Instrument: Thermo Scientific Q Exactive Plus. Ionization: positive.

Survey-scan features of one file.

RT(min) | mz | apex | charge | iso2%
9.99 | 428.0159 | 6.6e5 | 2 | -
9.99 | 378.7045 | 6.5e5 | 2 | -
10.01 | 657.4032 | 4.2e6 | 2 | -
10.01 | 444.2804 | 3.3e6 | 3 | -
10.01 | 648.8899 | 1.7e6 | 2 | -
10.01 | 438.6050 | 1.2e6 | 3 | -
10.01 | 432.9296 | 6.8e5 | 3 | -
10.01 | 863.5367 | 6.5e5 | 2 | -
10.01 | 428.2669 | 5.6e5 | - | -
10.01 | 535.6442 | 5.5e5 | 3 | -
10.02 | 431.2440 | 3.1e6 | 2 | -
10.02 | 844.4535 | 2.5e6 | 1 | 13
10.02 | 422.7306 | 1.5e6 | 2 | -
10.03 | 571.6871 | 4.5e6 | 3 | -
10.03 | 566.0118 | 2.0e6 | 3 | -
10.03 | 560.3364 | 1.8e6 | 3 | -
10.03 | 642.3799 | 1.5e6 | 2 | -
10.03 | 554.6615 | 1.3e6 | 3 | -
10.03 | 244.1188 | 1.2e6 | - | -
10.03 | 414.2174 | 1.1e6 | 2 | -
10.05 | 561.6713 | 1.1e6 | 3 | -
10.05 | 569.0081 | 5.1e5 | - | -
10.05 | 563.3328 | 5.1e5 | 3 | -
10.06 | 585.0272 | 4.0e6 | 3 | -
10.06 | 590.7027 | 3.9e6 | 3 | -
10.06 | 579.3518 | 2.9e6 | 3 | -
10.06 | 451.7923 | 1.5e6 | 2 | -
10.06 | 439.2733 | 1.2e6 | - | -
10.06 | 473.2832 | 1.2e6 | 2 | -
10.06 | 452.0431 | 1.2e6 | - | -
10.06 | 439.0225 | 1.1e6 | 2 | -
10.06 | 434.7659 | 1.1e6 | 2 | -
10.06 | 443.5300 | 9.4e5 | - | -
10.06 | 443.2790 | 9.1e5 | 2 | -
10.06 | 435.0167 | 8.9e5 | - | -
10.06 | 447.5357 | 8.1e5 | 2 | -
10.06 | 452.3120 | 7.3e5 | - | -
10.06 | 447.7865 | 6.6e5 | - | -
10.06 | 885.5501 | 6.3e5 | 2 | -
10.06 | 555.9950 | 5.4e5 | - | -
10.07 | 679.4162 | 2.8e6 | 2 | -
10.07 | 453.2802 | 1.3e6 | 3 | -
10.07 | 670.9031 | 1.1e6 | 2 | -
10.07 | 662.3899 | 7.0e5 | 2 | -
10.07 | 441.9294 | 7.0e5 | 3 | -
10.09 | 586.3624 | 4.5e6 | 3 | -
10.09 | 384.2957 | 2.6e6 | 1 | 3
10.09 | 575.0114 | 1.8e6 | 3 | -
10.09 | 367.2692 | 1.5e6 | 1 | -
10.09 | 569.3363 | 1.4e6 | 3 | -
10.09 | 447.6048 | 8.7e5 | 3 | -
10.10 | 580.6871 | 1.8e6 | 3 | -
10.11 | 605.3777 | 3.9e6 | 3 | -
10.11 | 599.7022 | 3.7e6 | 3 | -
10.11 | 462.7985 | 2.8e6 | 2 | -
10.11 | 463.0492 | 2.4e6 | - | -
10.11 | 409.2307 | 1.8e6 | 2 | -
10.11 | 450.0288 | 1.5e6 | 2 | -
10.11 | 454.5362 | 1.5e6 | - | -
10.11 | 450.2796 | 1.4e6 | - | -
10.11 | 454.2852 | 1.4e6 | 2 | -
10.11 | 445.7720 | 1.4e6 | 2 | -
10.11 | 446.0230 | 1.4e6 | - | -
10.11 | 458.5420 | 1.2e6 | 2 | -
10.11 | 664.3928 | 1.1e6 | 2 | -
10.11 | 458.7928 | 1.1e6 | - | -
10.11 | 400.7175 | 7.7e5 | 2 | -
10.11 | 570.6703 | 5.8e5 | 3 | -
10.11 | 907.5628 | 5.1e5 | 2 | -
10.11 | 655.8793 | 5.1e5 | 2 | -
10.12 | 444.7437 | 3.1e6 | 2 | -
10.12 | 594.0267 | 2.6e6 | 3 | -
10.12 | 436.2304 | 1.6e6 | 2 | -
10.12 | 888.4793 | 1.5e6 | 1 | 11
10.12 | 576.3459 | 1.2e6 | 3 | -
10.12 | 448.9402 | 7.1e5 | 3 | -
10.12 | 392.2042 | 5.2e5 | 2 | -
10.12 | 564.9948 | 5.0e5 | 3 | -
10.14 | 373.2738 | 1.0e6 | 1 | -
10.15 | 601.0378 | 4.1e6 | 3 | -
10.15 | 701.4295 | 1.9e6 | 2 | -
10.15 | 467.9558 | 1.8e6 | 1 | -
10.15 | 595.3624 | 1.6e6 | 3 | -
10.15 | 589.6869 | 1.5e6 | 3 | -
10.15 | 462.2802 | 1.2e6 | 3 | -
10.15 | 584.0118 | 1.1e6 | 3 | -
10.15 | 456.6048 | 9.2e5 | 3 | -
10.15 | 520.2387 | 8.6e5 | 1 | -
10.15 | 692.9163 | 8.0e5 | 2 | -
10.15 | 447.2734 | 5.6e5 | - | -
10.17 | 620.0535 | 2.9e6 | 3 | -
10.17 | 608.7025 | 2.4e6 | 3 | -
10.17 | 461.2863 | 2.0e6 | - | -
10.17 | 461.0355 | 1.9e6 | 2 | -
10.17 | 465.2922 | 1.9e6 | 2 | -
10.17 | 456.7789 | 1.7e6 | 2 | -
10.17 | 465.5430 | 1.7e6 | - | -
10.17 | 495.2963 | 1.2e6 | 2 | -
10.18 | 473.8054 | 4.5e6 | 1 | -
10.18 | 474.0562 | 4.0e6 | - | -
10.18 | 614.3781 | 2.8e6 | 3 | -
10.18 | 469.5488 | 1.8e6 | 2 | -
10.18 | 457.0298 | 1.6e6 | 2 | -
10.18 | 469.7996 | 1.5e6 | - | -
10.18 | 591.0216 | 1.1e6 | 3 | -
10.18 | 474.5576 | 7.7e5 | - | -
10.19 | 256.1458 | 2.2e6 | 2 | -
10.19 | 463.6158 | 1.2e6 | 3 | -
10.19 | 686.4062 | 8.5e5 | 2 | -
10.20 | 615.7134 | 3.3e6 | 3 | -
10.20 | 610.0380 | 1.4e6 | 3 | -
10.20 | 604.3624 | 1.1e6 | 3 | -
10.20 | 598.6875 | 8.9e5 | 3 | -
10.20 | 466.5446 | 7.5e5 | - | -
10.22 | 466.7569 | 3.4e6 | 2 | -
10.22 | 472.0419 | 2.2e6 | 2 | -
10.22 | 480.8060 | 2.2e6 | - | -
10.22 | 482.6311 | 2.0e6 | 3 | -
10.22 | 458.2436 | 1.8e6 | 2 | -
10.22 | 723.4425 | 1.5e6 | 2 | -
10.22 | 476.9556 | 1.5e6 | 3 | -
10.22 | 422.7307 | 8.4e5 | 2 | -
10.22 | 471.2803 | 8.3e5 | 3 | -
10.22 | 932.5060 | 7.2e5 | 1 | -
10.22 | 714.9295 | 6.7e5 | 2 | -
10.22 | 472.7944 | 5.9e5 | - | -
10.23 | 640.4041 | 4.4e6 | 3 | -
10.23 | 480.5551 | 2.6e6 | 2 | -
10.23 | 629.0533 | 2.3e6 | 3 | -
10.23 | 472.2932 | 2.2e6 | 1 | -
10.23 | 634.7288 | 2.1e6 | 3 | -
10.23 | 468.0362 | 2.0e6 | 1 | -
10.23 | 431.2439 | 2.0e6 | 2 | -
10.23 | 467.7853 | 1.9e6 | 2 | -
10.23 | 476.2987 | 1.9e6 | 2 | -
10.23 | 476.5494 | 1.9e6 | - | -
10.23 | 623.3777 | 1.8e6 | 3 | -
10.23 | 485.5640 | 1.5e6 | - | -
10.23 | 605.6968 | 1.0e6 | 3 | -
10.23 | 481.3078 | 5.5e5 | - | -
10.23 | 376.2331 | 5.1e5 | - | -
10.23 | 477.0510 | 5.1e5 | - | -
10.24 | 119.0856 | 9.5e5 | - | -
10.26 | 630.3886 | 2.9e6 | 3 | -
10.26 | 477.5509 | 1.5e6 | - | -
10.26 | 477.3015 | 1.4e6 | 2 | -
10.26 | 517.3092 | 1.1e6 | 2 | -
10.26 | 460.2468 | 8.0e5 | 2 | -
10.26 | 708.4190 | 6.7e5 | 2 | -
10.27 | 655.0796 | 3.8e6 | 3 | -
10.27 | 503.2243 | 2.5e6 | 1 | -
10.27 | 478.2907 | 1.3e6 | 3 | -
10.27 | 624.7132 | 1.2e6 | 3 | -
10.27 | 619.0378 | 9.6e5 | 3 | -
10.27 | 244.1087 | 9.2e5 | 2 | -
10.27 | 613.3631 | 9.2e5 | 3 | -
10.27 | 468.7875 | 6.2e5 | 2 | -
10.27 | 464.7813 | 5.9e5 | - | -
10.27 | 464.5304 | 5.9e5 | 2 | -
10.27 | 460.5246 | 5.2e5 | - | -
10.28 | 487.3051 | 2.7e6 | 2 | -
10.28 | 483.0485 | 2.6e6 | 2 | -
10.28 | 491.5616 | 2.6e6 | 2 | -
10.28 | 483.2994 | 2.6e6 | - | -
10.28 | 491.8125 | 2.5e6 | - | -
10.28 | 478.7918 | 2.2e6 | 2 | -
10.28 | 487.5560 | 2.2e6 | - | -
10.28 | 479.0427 | 2.2e6 | 1 | -
10.28 | 497.3060 | 2.0e6 | 3 | -
10.28 | 649.4040 | 1.9e6 | 3 | -
10.28 | 643.7286 | 1.8e6 | 3 | -
10.28 | 496.5704 | 1.6e6 | - | -
10.28 | 638.0530 | 1.6e6 | 3 | -
10.28 | 485.9554 | 1.1e6 | 3 | -
10.28 | 620.3721 | 8.6e5 | 3 | -
10.28 | 564.2651 | 7.9e5 | 1 | -
10.28 | 492.3144 | 6.7e5 | - | -
10.28 | 488.0572 | 5.6e5 | - | -
10.28 | 483.8009 | 5.1e5 | - | -
10.30 | 491.6309 | 1.5e6 | 3 | -
10.30 | 745.4558 | 1.2e6 | 2 | -
10.31 | 488.7699 | 3.0e6 | 2 | -
10.31 | 645.0640 | 2.2e6 | 3 | -
10.31 | 480.2567 | 1.4e6 | 2 | -
10.31 | 639.3886 | 8.5e5 | 3 | -
10.31 | 633.7130 | 7.6e5 | 3 | -
10.31 | 628.0385 | 5.7e5 | 3 | -
10.31 | 976.5323 | 5.6e5 | 1 | -
10.32 | 669.7548 | 2.9e6 | 3 | -
10.32 | 502.8189 | 2.5e6 | - | -
10.32 | 494.0549 | 2.5e6 | 2 | -
10.32 | 502.5682 | 2.4e6 | 2 | -
10.32 | 494.3058 | 2.4e6 | - | -
10.32 | 489.7984 | 2.1e6 | 2 | -
10.32 | 490.0491 | 2.1e6 | - | -
10.32 | 498.5623 | 2.1e6 | - | -
10.32 | 498.3115 | 2.1e6 | 2 | -
10.32 | 453.2569 | 1.9e6 | 2 | -
10.32 | 507.5769 | 1.8e6 | - | -
10.32 | 488.5575 | 1.7e6 | - | -
10.32 | 658.4040 | 1.3e6 | 3 | -
10.32 | 664.0794 | 1.2e6 | 3 | -
10.32 | 488.8079 | 1.1e6 | - | -
10.32 | 444.7437 | 9.7e5 | 2 | -
10.32 | 652.7284 | 9.1e5 | 3 | -
10.32 | 475.7880 | 7.1e5 | - | -
10.32 | 484.0502 | 6.5e5 | 2 | -
10.32 | 475.5369 | 6.4e5 | 2 | -
10.32 | 479.7939 | 6.2e5 | 2 | -
10.32 | 484.3011 | 5.7e5 | - | -
10.32 | 471.5313 | 5.2e5 | - | -
10.32 | 499.0636 | 5.2e5 | - | -
10.32 | 490.5509 | 5.1e5 | - | -
10.34 | 492.9663 | 1.3e6 | 3 | -
10.34 | 635.0477 | 7.6e5 | 3 | -
10.34 | 382.2800 | 6.9e5 | 1 | -
10.34 | 494.8077 | 6.1e5 | - | -
10.34 | 995.6153 | 5.2e5 | 2 | -
10.35 | 517.6571 | 4.6e6 | 3 | -
10.35 | 511.9816 | 1.9e6 | 1 | -
10.35 | 539.3220 | 1.0e6 | 2 | -
10.35 | 482.2598 | 1.0e6 | 2 | -
10.35 | 767.4687 | 6.9e5 | 2 | -
10.35 | 537.3894 | 5.9e5 | - | -
10.35 | 512.6499 | 5.5e5 | - | -
10.36 | 499.3132 | 1.9e6 | 2 | -
10.36 | 499.5641 | 1.8e6 | - | -
10.36 | 659.7394 | 1.5e6 | 3 | -
10.36 | 506.3086 | 1.4e6 | 3 | -
10.36 | 500.6306 | 1.0e6 | 3 | -
10.36 | 486.5436 | 8.4e5 | 2 | -
10.36 | 490.8006 | 7.6e5 | 2 | -
10.36 | 495.0566 | 7.4e5 | 2 | -
10.36 | 495.3075 | 7.2e5 | - | -
10.36 | 482.5376 | 6.7e5 | 1 | -
10.36 | 482.2869 | 6.3e5 | 2 | -
10.36 | 654.0639 | 6.2e5 | 3 | -
10.36 | 648.3885 | 5.9e5 | 3 | -
10.38 | 509.5690 | 3.3e6 | - | -
10.38 | 513.5747 | 3.2e6 | 2 | -
10.38 | 505.0615 | 3.2e6 | 2 | -
10.38 | 513.8256 | 3.0e6 | - | -
10.38 | 505.3124 | 2.8e6 | - | -
10.38 | 501.0558 | 2.6e6 | - | -
10.38 | 509.3181 | 2.6e6 | 2 | -
10.38 | 500.8048 | 2.5e6 | 2 | -
10.38 | 684.4303 | 2.0e6 | 3 | -
10.38 | 518.5835 | 1.8e6 | - | -
10.38 | 673.0793 | 1.1e6 | 3 | -
10.38 | 678.7549 | 9.8e5 | 3 | -
10.38 | 667.4039 | 8.6e5 | 3 | -
10.38 | 486.7944 | 8.2e5 | 2 | -
10.38 | 514.3269 | 8.1e5 | - | -
10.38 | 501.5574 | 7.6e5 | - | -
10.38 | 505.8137 | 7.4e5 | - | -
10.38 | 510.0705 | 6.5e5 | - | -
10.38 | 438.2336 | 6.4e5 | 2 | -
10.38 | 491.0510 | 6.4e5 | - | -
10.38 | 518.8343 | 6.0e5 | - | -
10.39 | 510.7831 | 2.8e6 | 2 | -
10.39 | 502.2697 | 1.5e6 | 2 | -
10.39 | 649.7229 | 6.6e5 | 3 | -
10.39 | 1020.5588 | 5.3e5 | 1 | -
10.40 | 507.6418 | 1.5e6 | 3 | -
10.42 | 516.3190 | 2.9e6 | - | -
10.42 | 520.5755 | 2.7e6 | - | -
10.42 | 516.0681 | 2.5e6 | 2 | -
10.42 | 512.0622 | 2.4e6 | 2 | -
10.42 | 511.8113 | 2.3e6 | 2 | -
10.42 | 510.5706 | 2.2e6 | - | -
10.42 | 510.3198 | 2.2e6 | 2 | -
10.42 | 526.6572 | 2.0e6 | 3 | -
10.42 | 520.9816 | 1.7e6 | 1 | -
10.42 | 674.4148 | 1.3e6 | 3 | -
10.42 | 515.3063 | 1.2e6 | 3 | -
10.42 | 475.7718 | 9.5e5 | - | -
10.42 | 497.5502 | 8.9e5 | 2 | -
10.42 | 506.0635 | 8.5e5 | 2 | -
10.42 | 493.5442 | 8.4e5 | 1 | -
10.42 | 497.8012 | 8.3e5 | - | -
10.42 | 501.8068 | 8.3e5 | 2 | -
10.42 | 516.8205 | 7.7e5 | - | -
10.42 | 502.0575 | 7.5e5 | - | -
10.42 | 608.2912 | 7.1e5 | 1 | -
10.42 | 682.0794 | 5.9e5 | 3 | -
10.42 | 521.6503 | 5.7e5 | - | -
10.42 | 511.0722 | 5.4e5 | - | -
10.42 | 668.7393 | 5.4e5 | 3 | -
10.43 | 524.8321 | 3.0e6 | - | -
10.43 | 524.5812 | 2.5e6 | 2 | -
10.43 | 520.3246 | 2.4e6 | 2 | -
10.43 | 529.5899 | 1.7e6 | - | -
10.43 | 699.1056 | 1.6e6 | 3 | -
10.43 | 525.3338 | 8.1e5 | - | -
10.43 | 693.4302 | 7.7e5 | 3 | -
10.43 | 521.0767 | 7.2e5 | - | -
10.43 | 687.7547 | 6.2e5 | 3 | -
10.44 | 504.2729 | 1.0e6 | 2 | -
10.44 | 561.3352 | 8.1e5 | 2 | -
10.44 | 502.8074 | 5.1e5 | 2 | -
10.46 | 521.3266 | 2.2e6 | 2 | -
10.46 | 522.3160 | 1.2e6 | 3 | -
10.46 | 689.0901 | 8.2e5 | 3 | -
10.46 | 522.0785 | 6.5e5 | - | -
10.46 | 503.0582 | 5.4e5 | - | -
10.47 | 531.5819 | 3.1e6 | - | -
10.47 | 527.3256 | 3.1e6 | - | -
10.47 | 527.0746 | 3.0e6 | 2 | -
10.47 | 535.8386 | 2.8e6 | - | -
10.47 | 535.5877 | 2.7e6 | 2 | -
10.47 | 522.8178 | 2.7e6 | 2 | -
10.47 | 531.3314 | 2.6e6 | 2 | -
10.47 | 532.7959 | 2.6e6 | 2 | -
10.47 | 523.0687 | 2.4e6 | 2 | -
10.47 | 521.5772 | 2.2e6 | - | -
10.47 | 540.5964 | 1.7e6 | - | -
10.47 | 524.2827 | 1.4e6 | 2 | -
10.47 | 713.7810 | 1.2e6 | 3 | -
10.47 | 517.0700 | 1.0e6 | 2 | -
10.47 | 508.8074 | 9.2e5 | 1 | -
10.47 | 508.5565 | 9.0e5 | 2 | -
10.47 | 513.0639 | 8.9e5 | - | -
10.47 | 504.3005 | 8.5e5 | 2 | -
10.47 | 504.5505 | 8.1e5 | - | -
10.47 | 532.0835 | 7.7e5 | - | -
10.47 | 517.3211 | 7.3e5 | - | -
10.47 | 527.8268 | 7.3e5 | - | -
10.47 | 512.8135 | 7.2e5 | 2 | -
10.47 | 536.3404 | 6.9e5 | - | -
10.47 | 708.1055 | 5.2e5 | 3 | -
10.48 | 547.0078 | 4.2e6 | 3 | -
10.48 | 541.3322 | 1.9e6 | 3 | -
10.48 | 535.6569 | 1.4e6 | 3 | -
10.48 | 529.9815 | 1.3e6 | 3 | -
10.50 | 514.0650 | 6.0e5 | - | -
10.51 | 538.3318 | 2.9e6 | - | -
10.51 | 546.8449 | 2.8e6 | - | -
10.51 | 538.0810 | 2.7e6 | 2 | -
10.51 | 542.5883 | 2.6e6 | - | -
10.51 | 542.3373 | 2.6e6 | 2 | -
10.51 | 546.5941 | 2.6e6 | 2 | -
10.51 | 534.0752 | 2.6e6 | 2 | -
10.51 | 532.5835 | 2.6e6 | - | -
10.51 | 533.8242 | 2.5e6 | 2 | -
10.51 | 497.2829 | 2.1e6 | 2 | -
10.51 | 551.6028 | 2.1e6 | - | -
10.51 | 532.8341 | 1.7e6 | - | -
10.51 | 728.4564 | 1.0e6 | 3 | -
10.51 | 528.0763 | 9.2e5 | 2 | -
10.51 | 524.0706 | 9.1e5 | - | -
10.51 | 519.8143 | 9.0e5 | - | -
10.51 | 538.8332 | 8.9e5 | - | -
10.51 | 519.5633 | 8.6e5 | 2 | -
10.51 | 523.8199 | 8.6e5 | 2 | -
10.51 | 515.5576 | 8.1e5 | - | -
10.51 | 528.3271 | 7.8e5 | - | -
10.51 | 543.0898 | 7.5e5 | - | -
10.51 | 703.7655 | 7.2e5 | 3 | -
10.51 | 533.0852 | 7.1e5 | - | -
10.51 | 515.8077 | 5.9e5 | - | -
10.51 | 513.8138 | 5.1e5 | 2 | -
10.52 | 536.9924 | 1.4e6 | 3 | -
10.52 | 526.2859 | 1.2e6 | 2 | -
10.52 | 583.3481 | 8.7e5 | 2 | -
10.54 | 561.6835 | 4.1e6 | 3 | -
10.54 | 556.0081 | 1.7e6 | 3 | -
10.54 | 550.6668 | 1.2e6 | 3 | -
10.54 | 544.6567 | 1.1e6 | 3 | -
10.54 | 652.3173 | 7.2e5 | 1 | -
10.55 | 543.5901 | 2.7e6 | 2 | -
10.55 | 545.0817 | 2.7e6 | - | -
10.55 | 543.3392 | 2.5e6 | 2 | -
10.55 | 554.8093 | 2.5e6 | 2 | -
10.55 | 546.2955 | 1.5e6 | 2 | -
10.55 | 539.3336 | 1.1e6 | - | -
10.55 | 530.8205 | 1.1e6 | 2 | -
10.55 | 526.3131 | 1.0e6 | 2 | -
10.55 | 539.0830 | 9.8e5 | 2 | -
10.55 | 534.8265 | 9.3e5 | 2 | -
10.55 | 530.5698 | 9.0e5 | 2 | -
10.55 | 526.5637 | 8.7e5 | 2 | -
10.55 | 554.0969 | 8.2e5 | - | -
10.55 | 558.3538 | 7.8e5 | - | -
10.55 | 535.0770 | 7.8e5 | - | -
10.55 | 525.0714 | 6.4e5 | - | -
10.55 | 718.4408 | 5.3e5 | 3 | -
10.56 | 557.8519 | 2.8e6 | - | -
10.56 | 549.3384 | 2.6e6 | 1 | -
10.56 | 553.5950 | 2.5e6 | - | -
10.56 | 557.6009 | 2.4e6 | 2 | -
10.56 | 544.8307 | 2.4e6 | 2 | -
10.56 | 553.3441 | 2.3e6 | 2 | -
10.56 | 549.0875 | 2.2e6 | 2 | -
10.56 | 562.6098 | 1.9e6 | - | -
10.56 | 545.5836 | 8.6e5 | - | -
10.56 | 562.8604 | 7.7e5 | - | -
10.56 | 743.1317 | 7.7e5 | 3 | -
10.56 | 549.8398 | 7.5e5 | - | -
10.58 | 551.6676 | 1.0e6 | 3 | -
10.59 | 576.3588 | 3.9e6 | 3 | -
